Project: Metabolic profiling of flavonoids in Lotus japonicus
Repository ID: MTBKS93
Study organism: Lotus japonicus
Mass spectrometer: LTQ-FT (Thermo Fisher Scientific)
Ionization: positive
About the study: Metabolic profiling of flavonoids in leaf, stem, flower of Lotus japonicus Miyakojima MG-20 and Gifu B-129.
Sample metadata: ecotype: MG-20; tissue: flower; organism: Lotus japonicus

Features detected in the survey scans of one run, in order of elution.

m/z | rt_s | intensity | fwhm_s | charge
490.2282 | 2342 | 8.6e4 | 10 | 1
473.2017 | 2342 | 5.7e4 | 10 | 1
1116.3296 | 2342 | 4.0e4 | 8 | 1
373.2219 | 2343 | 4.8e4 | 8 | 1
249.2059 | 2343 | 3.5e4 | 10 | -
266.2324 | 2343 | 3.1e4 | 18 | -
959.2792 | 2343 | 3.0e4 | 9 | 1
609.2179 | 2343 | 2.0e4 | 10 | -
631.1996 | 2343 | 1.6e4 | 8 | -
1139.6510 | 2344 | 3.2e4 | 14 | 1
859.2994 | 2344 | 2.9e4 | 9 | 1
235.1803 | 2344 | 1.7e4 | 10 | -
487.0843 | 2346 | 1.1e5 | 16 | -
378.0350 | 2346 | 7.6e4 | 7 | 1
232.5514 | 2347 | 9.5e4 | 12 | 2
1073.3758 | 2347 | 2.6e4 | 9 | 1
983.1166 | 2347 | 2.1e4 | 8 | 1
233.0530 | 2347 | 1.6e4 | 8 | -
333.0604 | 2347 | 1.6e4 | 10 | -
1141.6578 | 2347 | 2.1e4 | 3 | -
951.1509 | 2348 | 2.6e4 | 10 | 1
475.5907 | 2348 | 2.0e4 | 10 | 2
967.1540 | 2348 | 1.8e4 | 9 | 1
929.1982 | 2349 | 1.9e4 | 9 | -
1247.2030 | 2349 | 1.6e4 | 11 | 1
669.3052 | 2349 | 2.5e4 | 8 | -
488.0879 | 2350 | 2.1e4 | 13 | -
767.1429 | 2351 | 2.8e4 | 9 | 1
807.0741 | 2351 | 2.0e4 | 10 | -
1125.6508 | 2351 | 1.1e5 | 4 | -
799.0797 | 2352 | 2.4e4 | 17 | -
1063.1657 | 2352 | 2.4e4 | 9 | 1
333.6490 | 2352 | 2.3e4 | 8 | 2
689.2791 | 2353 | 3.9e4 | 11 | 1
266.2324 | 2353 | 2.4e4 | 5 | -
1103.6693 | 2355 | 2.1e4 | 6 | -
578.1504 | 2355 | 5.5e4 | 11 | -
298.0920 | 2355 | 3.2e4 | 7 | -
858.2087 | 2355 | 2.1e4 | 8 | -
895.1013 | 2356 | 4.1e4 | 9 | 1
